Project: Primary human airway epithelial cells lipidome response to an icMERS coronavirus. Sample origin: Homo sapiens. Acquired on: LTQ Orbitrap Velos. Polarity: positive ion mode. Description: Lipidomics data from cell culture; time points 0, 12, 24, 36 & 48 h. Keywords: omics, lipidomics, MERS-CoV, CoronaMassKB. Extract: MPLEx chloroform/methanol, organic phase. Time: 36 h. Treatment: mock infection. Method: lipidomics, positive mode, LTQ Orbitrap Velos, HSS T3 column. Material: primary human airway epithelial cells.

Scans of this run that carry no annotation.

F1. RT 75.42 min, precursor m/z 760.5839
strong (>30%): 184.1078
medium (5-30%): 742.8879 702.6111 743.8075
weak (<5%): 741.9540 504.3770

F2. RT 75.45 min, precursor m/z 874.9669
strong (>30%): 575.5994 858.0260 603.6971 857.2134 577.6824
medium (5-30%): 601.5955 839.8766 856.4391 689.7749 549.5913 590.7146 551.6017 562.7690 618.8649
weak (<5%): 576.5381 605.7145 602.7902 313.3103 816.7875

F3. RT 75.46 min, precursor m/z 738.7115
strong (>30%): 576.7686 331.2016 380.3450 419.2854 95.0854 187.8980 200.9653 110.9403 98.9669

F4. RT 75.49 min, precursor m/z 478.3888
strong (>30%): 460.5172 461.4091
medium (5-30%): 459.6561 443.4892 420.2176 360.8978 421.1346 415.2708 462.4561 123.1410 389.4244 436.4081 403.3675 419.4435 293.0173 346.3233 137.1180 405.2899 435.3984 379.3041 376.1787
weak (<5%): 377.4259 428.0933 414.3540 400.4172 416.3337 417.4691 168.1096 469.1862 442.6555 470.2653 212.1918 392.6527 332.1319 349.3802 423.3394

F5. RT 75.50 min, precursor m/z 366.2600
strong (>30%): 348.2179 123.1172 95.0859 268.3008 109.1006 348.3296 122.0974 161.9773 244.2067 164.1080 197.1770 348.0127 97.1010 349.0001 100.9699
medium (5-30%): 101.0527 118.8563

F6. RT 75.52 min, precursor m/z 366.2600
strong (>30%): 348.2691 349.2591 306.1917
medium (5-30%): 331.2924 307.1390 320.3870 309.1193 330.2914 308.1815 97.1252 296.3233 279.1820 294.2946 267.2207
weak (<5%): 305.2861 321.2499 221.1907 323.0982 310.2393 112.0012 234.2419 278.1777 121.0841

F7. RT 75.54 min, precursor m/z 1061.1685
strong (>30%): 1043.2942
medium (5-30%): 1025.1942 1044.2964 1026.2961

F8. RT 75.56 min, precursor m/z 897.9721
strong (>30%): 880.0222
medium (5-30%): 880.9894 871.1166 813.9858 799.9519 842.0713 729.9634 645.7961 786.0361 771.9392 617.8081 881.8038 659.9916 533.7154 673.8575 491.4766 828.0210 589.7035 547.7220 715.8616 687.8168 561.7657
weak (<5%): 631.7949 837.7997 575.6897 743.9628 603.7445 757.8882 701.8774 505.6163 838.8539 463.5410 862.8490 768.0453 812.5931 740.1802

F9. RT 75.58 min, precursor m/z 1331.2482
strong (>30%): 1315.4152
medium (5-30%): 1314.5482 1324.6625 409.5045 1316.3998 1272.5302 1313.5891 763.2474 1259.3549 1191.3256 327.3397 1029.0543 1188.1643 1233.4404
weak (<5%): 822.8585 381.4597 545.8096 600.6226 804.1481 720.8777 649.5673 898.9570 769.2261 1165.2344 628.7904 955.3867 285.2896 789.9497 737.8378 819.1342 687.8402 1179.2479 339.4169 682.9874 788.8331 885.9526

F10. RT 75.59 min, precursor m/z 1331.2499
strong (>30%): 1314.5428
medium (5-30%): 1313.9178 619.7360 817.9058 1158.2740 1028.1433 1164.4418 463.5025 367.4172 860.1838 505.6084 1090.1417 465.7524 1232.5486 685.9205 627.9042 559.7695
weak (<5%): 449.5342 991.1444 415.4838 599.6838 857.9791 752.2299 1166.3018 1054.2598 1241.4078 1181.3325 545.9039 1303.6888 645.7344 750.3800 543.6641 653.1871 741.9993 821.9580 611.6365

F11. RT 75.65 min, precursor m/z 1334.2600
strong (>30%): 1317.1948
medium (5-30%): 1274.5275 722.7117 1276.5223 751.8949 1315.8197 723.9233 613.7517 1160.3262 552.7030 1125.2726 1272.5458
weak (<5%): 821.2871 962.1423 694.6567 1305.3329 1093.0494 963.1586 1105.1876 852.0249 1214.6477 921.0300 450.4522 600.6956 1039.2712 484.5796 736.8657 989.2213 666.5446 1292.3489 654.8872 875.5059 423.4426 1275.6143 1031.1558 1017.3195

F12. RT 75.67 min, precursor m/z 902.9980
strong (>30%): 603.6189 886.1008 885.2863
medium (5-30%): 629.6652 577.6874 605.6830 590.8434
weak (<5%): 867.7913 601.6646 646.8196 884.4375

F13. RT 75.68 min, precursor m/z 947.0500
strong (>30%): 97.1009 111.1170 590.6268 591.6295 356.3873 794.6007 593.6383 199.7901 298.1943 278.2137 168.8874
medium (5-30%): 258.0979 203.1383 273.2233 394.4856 182.8418 248.2237

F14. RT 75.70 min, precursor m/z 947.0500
strong (>30%): 930.1488 929.3287
medium (5-30%): 928.3398 591.8499 590.7574
weak (<5%): 593.7458 647.8538 887.1075

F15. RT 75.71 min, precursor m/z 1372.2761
strong (>30%): 1355.5012 1313.0488 1356.6978
medium (5-30%): 1008.6854 1365.2572 1315.7119 1244.5726 1004.3197 1314.6240 1229.6735 1330.4048 762.8782 1317.0460 1341.6343 945.8818 1345.2881 1072.1554 1136.8516 1246.6606 802.7711 666.9843 728.8730 1004.9823 1299.7532 1267.5901 1231.8691 746.8716 943.7579 971.8870 782.7312 1185.2092 702.9181 571.9611 743.8464 1313.6619 363.2591

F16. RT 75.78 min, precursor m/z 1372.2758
strong (>30%): 1354.5714 1312.8181
medium (5-30%): 1355.3475 1330.7859 1314.5746 1336.5153 1360.2460 1273.2930 838.2343 1078.4949 1081.0751 1329.6661 1326.6509 461.4322 1256.2876 1344.1635 892.1803 1086.3208 1243.9991 1228.5276 1331.7681 1258.6699 1193.6783 1269.3531 1108.4954 1328.1879 985.8020 1315.8518 1002.9686 898.1471 1287.5774 1236.8214 1253.4965 597.8123 584.7196 1046.0360

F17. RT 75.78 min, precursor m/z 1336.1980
strong (>30%): 750.6516 1269.5887
medium (5-30%): 1298.2299 1295.6465 931.0146 251.0486 1237.9470 1262.9868 908.4038 118.9510 485.2839 456.6804 164.1406 319.8286 307.3370 146.0110 324.1658 258.0311 762.5151 698.5447 154.1529

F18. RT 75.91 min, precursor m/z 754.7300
strong (>30%): 364.3010 736.6786 695.5325 391.4223 392.3619 390.3134 623.7833
medium (5-30%): 737.7189 637.8951 696.5583 481.5278 365.3157 609.8500 622.7415 694.5978 363.4091 537.4996 678.6144 636.6623 724.3304
weak (<5%): 666.7029 697.5359 718.9564 415.3835 452.4486 712.7566 589.5615 710.5502 608.5933 523.5673

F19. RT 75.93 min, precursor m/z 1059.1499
strong (>30%): 1042.2535 1041.1000 1024.3433
medium (5-30%): 1022.9424 1023.7183 983.3229 999.1375 1006.3052 1014.2922 806.7267 1016.0005 1000.9976 975.3615 1017.0486 831.5428 821.2338
weak (<5%): 537.9456 986.1923 929.9015 998.4589 690.4533 886.8743 551.3615 1003.6222 868.8043 997.2737 959.7891 761.9773 835.7563 537.3367 702.8538 323.1486 854.9507 249.2648 830.7819 1049.7118

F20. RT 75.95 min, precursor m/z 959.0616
strong (>30%): 942.1421 941.3033
medium (5-30%): 659.7928 924.1132 631.4724 899.1128 603.6272 940.3265 687.7330
weak (<5%): 901.2520 657.7199

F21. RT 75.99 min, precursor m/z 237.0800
strong (>30%): 195.0359 116.9680
medium (5-30%): 237.0829
weak (<5%): 134.9785

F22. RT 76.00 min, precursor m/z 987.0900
strong (>30%): 987.0879
medium (5-30%): 687.6309 97.1013 111.1173 195.0344 137.1318 109.1012 953.8695 603.5460 969.0726 95.0858 267.0735
weak (<5%): 296.6827 407.0750 545.4722

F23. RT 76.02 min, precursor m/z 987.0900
strong (>30%): 970.1027 969.1661
medium (5-30%): 952.0865 687.6592 603.7828 926.9463 968.4249
weak (<5%): 929.1925 970.7969 908.8575 927.7129 941.1556

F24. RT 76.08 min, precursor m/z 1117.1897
strong (>30%): 1099.2266 1100.1375 782.8284
medium (5-30%): 864.5469 1037.6737 783.8196 863.4115 754.7719 1030.1533 1038.4559 1081.3162 359.0662 1028.1987 1090.1023 1083.3110 657.7750 1057.8478 1075.4867 1079.5311 634.0524 248.1222 1064.4343 697.7790 938.1144 621.6005 1085.1570 652.7215 514.1403 859.7887 723.5787 448.4599 625.8777 1036.0947 584.6685 796.7620 797.7949

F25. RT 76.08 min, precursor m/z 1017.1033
strong (>30%): 1017.0965
medium (5-30%): 106.8805 761.5189 981.4053 314.2156 174.8003 642.5605 498.9443 989.8706 131.1169 341.9510 156.9885

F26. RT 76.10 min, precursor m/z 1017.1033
strong (>30%): 1000.1920
medium (5-30%): 999.0225 982.1063 1008.4677 981.0094 956.7831
weak (<5%): 959.1642 971.3254 845.6987 717.8079 900.9569 964.1945 895.3661 1001.1787 920.1208 975.8458 897.6665 941.6980 961.1750

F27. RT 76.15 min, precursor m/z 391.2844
strong (>30%): 148.9888 279.1262 113.0781
medium (5-30%): 261.1105 166.9998 71.0646 373.3264
weak (<5%): 260.2137

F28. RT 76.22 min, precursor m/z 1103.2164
strong (>30%): 1103.2296
medium (5-30%): 1085.2511
weak (<5%): 1061.2341 1086.1517 1067.5687 1043.3829 783.6281 895.2463 680.7732 807.8727 1099.1942 1086.8231 779.9398 480.4427 1017.2627 1026.2555 381.3740 740.6241 663.4609 1013.3136 718.7982 1074.3350 1075.9991 741.6650 391.3640 412.1314 776.0521 1057.7931 502.5549 457.4233 768.7977 837.9825 980.2212 989.0546 1094.6163 758.9849

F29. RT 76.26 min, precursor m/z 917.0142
strong (>30%): 900.0785 898.9858
medium (5-30%): 856.9271 881.9893 871.1985 603.7172 857.9427
weak (<5%): 829.7113 830.9297 900.8936 858.7542 880.9974 592.9861 617.7040 828.9508 872.1012 650.8192

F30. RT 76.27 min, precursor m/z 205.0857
strong (>30%): 149.1348 187.1935 163.1389
medium (5-30%): 148.1362 188.2144 146.1131 130.1130 104.1241 121.1038 164.0377 135.0989 144.1466 161.0713 176.1168 123.1478 119.1284
weak (<5%): 122.1082 169.1231

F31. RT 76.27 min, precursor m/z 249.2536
strong (>30%): 132.1382 118.1227

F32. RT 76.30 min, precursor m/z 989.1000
strong (>30%): 972.1074
medium (5-30%): 971.1178 689.8262
weak (<5%): 970.3834 954.1542 953.2522 929.1045 577.6931 973.0566 687.7630 930.1636

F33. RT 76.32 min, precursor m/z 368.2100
strong (>30%): 132.1112
medium (5-30%): 350.3282 351.3781
weak (<5%): 308.2914

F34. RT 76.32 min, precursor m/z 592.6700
strong (>30%): 592.6748
weak (<5%): 284.3311 341.3977

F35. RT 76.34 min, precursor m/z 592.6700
strong (>30%): 574.6033 575.5989

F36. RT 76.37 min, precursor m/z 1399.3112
strong (>30%): 1383.4547
medium (5-30%): 1147.9175 831.7389
weak (<5%): 1091.2393 1213.3541 395.3872 681.7765 653.7495 463.7798 1227.3518 819.0704 713.8008 1218.7173 748.7694 960.9869 355.4404 925.9972 847.7205 537.5369 461.4370

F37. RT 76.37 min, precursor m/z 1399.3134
strong (>30%): 1382.4093
medium (5-30%): 817.9763 823.7567
weak (<5%): 821.9669 1232.4618 369.4214 871.9216 1146.6614 341.3250 679.7034 1383.3126 831.7859 559.5746 611.6078 1190.4050 367.4296 1258.3925 613.5405 1300.6079 601.7548 665.7657

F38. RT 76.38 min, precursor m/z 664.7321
strong (>30%): 576.7896 338.4197 646.8632 608.5227
medium (5-30%): 510.6725 647.8715 594.8271 577.7852
weak (<5%): 607.5845 629.6154 552.4422 300.3702 538.7285

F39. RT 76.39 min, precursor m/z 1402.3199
strong (>30%): 1385.5488
medium (5-30%): 1384.6035 1342.4556 1099.2511 1356.5369 1107.0402 1272.6360
weak (<5%): 1303.6709 1317.1826 1010.2208 396.4537 752.8885 695.8307 1383.7482 620.5816 505.4782 826.1177 1375.6495 1283.7095 850.8865 1314.6786 1161.3453 566.7803 367.4492 1125.2285 625.9510 1343.3903 872.9615 1081.4844 879.0958 653.7516 1257.3815 809.0997 507.6706 647.6884 1193.4413

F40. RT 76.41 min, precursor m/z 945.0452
strong (>30%): 928.1328 927.3055
medium (5-30%): 926.4302
weak (<5%): 928.8424 782.9055
